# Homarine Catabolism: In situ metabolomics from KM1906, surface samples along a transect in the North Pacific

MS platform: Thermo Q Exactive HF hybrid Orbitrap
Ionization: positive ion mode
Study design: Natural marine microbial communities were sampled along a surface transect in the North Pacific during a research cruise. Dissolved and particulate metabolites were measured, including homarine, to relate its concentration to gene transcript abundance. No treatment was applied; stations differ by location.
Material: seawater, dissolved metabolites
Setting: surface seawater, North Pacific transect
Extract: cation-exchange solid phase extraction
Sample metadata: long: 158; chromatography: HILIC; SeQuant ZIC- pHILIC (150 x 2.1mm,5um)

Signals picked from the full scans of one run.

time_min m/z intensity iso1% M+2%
1.53 136.112 1.8e4 - -
1.54 356.280 2.0e4 - -
1.56 281.139 1.9e4 - -
1.56 537.167 1.9e4 - -
1.56 307.097 1.9e4 - -
1.58 328.223 5.5e4 - -
1.58 119.086 5.1e4 - -
1.58 227.103 4.7e4 - -
1.58 317.215 4.5e4 - -
1.58 318.028 3.5e4 - -
1.58 283.165 2.4e4 - -
1.58 316.285 1.6e4 - -
1.58 246.149 1.5e4 - -
1.58 293.196 1.5e4 - -
1.58 474.268 1.5e4 - -
1.59 264.144 8.6e4 - -
1.59 261.143 6.1e4 - -
1.59 213.149 3.0e4 - -
1.59 211.169 2.2e4 - -
1.59 227.337 1.8e4 - -
1.59 153.127 1.6e4 - -
1.59 330.264 1.5e4 - -
1.61 116.127 5.1e4 - -
1.61 354.099 4.6e4 - -
1.61 199.133 2.9e4 - -
1.61 258.207 2.4e4 - -
1.61 283.133 2.0e4 - -
1.61 288.181 2.0e4 - -
1.61 288.253 1.7e4 - -
1.61 280.175 1.7e4 - -
1.61 328.191 1.7e4 - -
1.61 360.238 1.6e4 - -
1.62 235.154 6.9e4 - -
1.62 294.952 6.3e4 - -
1.62 261.121 5.6e4 - -
1.62 230.175 5.3e4 - -
1.62 252.181 5.3e4 - -
1.62 157.122 2.9e4 - -
1.62 250.165 2.6e4 - -
1.62 302.305 2.0e4 - -
1.64 181.122 5.5e4 - -
1.64 165.091 5.1e4 - -
1.64 280.212 3.7e4 - -
1.64 316.189 3.4e4 - -
1.64 71.050 2.0e4 - -
1.64 228.150 1.9e4 - -
1.64 223.169 1.7e4 - -
1.64 275.278 1.6e4 - -
1.64 391.961 1.5e4 - -
1.65 183.078 6.3e4 - -
1.65 192.138 3.5e4 - -
1.65 202.180 2.7e4 - -
1.65 238.165 2.4e4 - -
1.65 302.233 2.4e4 - -
1.65 249.170 2.0e4 - -
1.65 309.227 1.9e4 - -
1.65 104.107 1.8e4 - -
1.65 182.027 1.6e4 - -
1.67 101.060 9.6e4 - -
1.67 202.144 7.9e4 - -
1.67 141.113 7.2e4 - -
1.67 250.051 5.1e4 - -
1.67 123.081 4.7e4 - -
1.67 313.997 4.3e4 - -
1.67 191.164 3.8e4 - -
1.67 266.196 3.1e4 - -
1.67 287.179 2.9e4 - -
1.67 221.138 2.9e4 - -
1.67 221.154 2.0e4 - -
1.68 153.091 9.5e4 - -
1.68 173.081 7.5e4 - -
1.68 346.223 7.0e4 - -
1.68 188.128 6.8e4 - -
1.68 109.065 5.9e4 - -
1.68 171.102 5.9e4 - -
1.68 169.086 5.6e4 - -
1.68 237.091 5.4e4 - -
1.68 229.073 5.4e4 - -
1.68 255.102 4.8e4 - -
1.68 183.138 4.6e4 - -
1.68 195.138 4.4e4 - -
1.68 98.985 4.3e4 - -
1.68 225.149 3.3e4 - -
1.68 197.154 3.2e4 - -
1.68 151.097 2.7e4 - -
1.68 237.149 2.2e4 - -
1.68 244.155 2.0e4 - -
1.68 179.143 1.7e4 - -
1.68 143.107 1.6e4 - -
1.70 171.138 4.4e4 - -
1.70 147.102 4.0e4 - -
1.70 164.079 3.7e4 - -
1.70 215.164 3.2e4 - -
1.70 296.243 2.8e4 - -
1.70 316.248 2.2e4 - -
1.70 360.181 2.1e4 - -
1.70 246.207 2.1e4 - -
1.70 227.335 2.0e4 - -
1.70 142.004 1.9e4 - -
1.72 228.123 8.9e4 - -
1.72 300.217 8.0e4 - -
1.72 362.170 6.9e4 - -
1.72 262.165 6.9e4 - -
1.72 101.097 6.7e4 - -
1.72 300.160 5.8e4 - -
1.72 83.086 5.7e4 - -
1.72 151.112 4.5e4 - -
1.72 260.222 4.0e4 - -
1.72 178.123 3.9e4 - -
1.72 268.212 3.8e4 - -
1.72 255.159 3.5e4 - -
1.72 252.217 3.4e4 - -
1.72 208.170 3.2e4 - -
1.72 353.936 3.0e4 - -
1.72 177.112 3.0e4 - -
1.72 260.186 2.8e4 - -
1.72 157.086 2.3e4 - -
1.72 264.160 2.1e4 - -
1.72 233.079 2.0e4 - -
1.72 314.233 2.0e4 - -
1.72 193.122 1.9e4 - -
1.73 170.027 7.4e4 - -
1.73 363.175 3.6e4 - -
1.73 188.107 2.7e4 - -
1.73 148.097 2.5e4 - -
1.73 172.170 2.5e4 - -
1.73 145.122 2.4e4 - -
1.73 256.060 2.4e4 - -
1.73 155.070 2.4e4 - -
1.73 235.169 2.2e4 - -
1.73 135.117 2.2e4 - -
1.73 273.017 2.1e4 - -
1.73 183.169 2.0e4 - -
1.73 181.086 1.9e4 - -
1.73 150.128 1.9e4 - -
1.73 129.091 1.7e4 - -
1.75 191.128 9.6e4 - -
1.75 208.155 8.1e4 - -
1.75 97.065 4.9e4 - -
1.75 84.058 3.1e4 - -
1.75 137.096 3.0e4 - -
1.75 286.202 2.8e4 - -
1.75 239.164 2.7e4 - -
1.75 179.107 2.4e4 - -
1.75 135.081 2.4e4 - -
1.75 113.060 2.4e4 - -
1.75 240.181 2.0e4 - -
1.75 96.056 1.9e4 - -
1.75 304.248 1.6e4 - -
1.76 169.122 7.2e4 - -
1.76 204.102 6.5e4 - -
1.76 237.170 6.0e4 - -
1.76 223.096 4.9e4 - -
1.76 218.139 4.7e4 - -
1.76 252.067 3.4e4 - -
1.76 227.164 3.4e4 - -
1.76 268.155 3.3e4 - -
1.76 199.169 3.2e4 - -
1.76 251.128 3.1e4 - -
1.76 216.123 2.9e4 - -
1.76 288.217 2.8e4 - -
1.76 290.196 2.6e4 - -
1.76 290.232 2.5e4 - -
1.76 192.102 2.3e4 - -
1.76 185.154 1.9e4 - -
1.78 155.107 7.6e4 - -
1.78 123.117 5.7e4 - -
1.78 130.123 5.0e4 - -
1.78 131.107 3.6e4 - -
1.78 66.035 2.5e4 - -
1.78 172.146 2.5e4 - -
1.78 87.045 2.1e4 - -
1.78 177.127 1.8e4 - -
1.79 166.144 8.3e4 - -
1.79 179.128 6.7e4 - -
1.79 150.092 5.0e4 - -
1.79 208.128 4.6e4 - -
1.79 197.117 3.5e4 - -
1.79 227.331 3.4e4 - -
1.79 241.228 2.9e4 - -
1.79 217.191 2.7e4 - -
1.79 127.112 2.6e4 - -
1.79 257.186 2.2e4 - -
1.81 109.102 9.8e4 - -
1.81 91.055 8.7e4 - -
1.81 154.123 4.8e4 - -
1.81 168.138 4.4e4 - -
1.81 187.127 2.8e4 - -
1.81 178.086 2.6e4 - -
1.81 243.207 2.5e4 - -
1.81 81.071 2.2e4 - -
1.81 136.112 1.9e4 - -
1.82 274.201 4.6e4 - -
1.82 367.332 3.6e4 - -
1.82 105.070 2.9e4 - -
1.82 198.128 2.4e4 - -
1.82 211.108 2.0e4 - -
1.82 285.151 2.0e4 - -
1.82 232.155 1.7e4 - -
1.84 179.064 7.4e4 - -
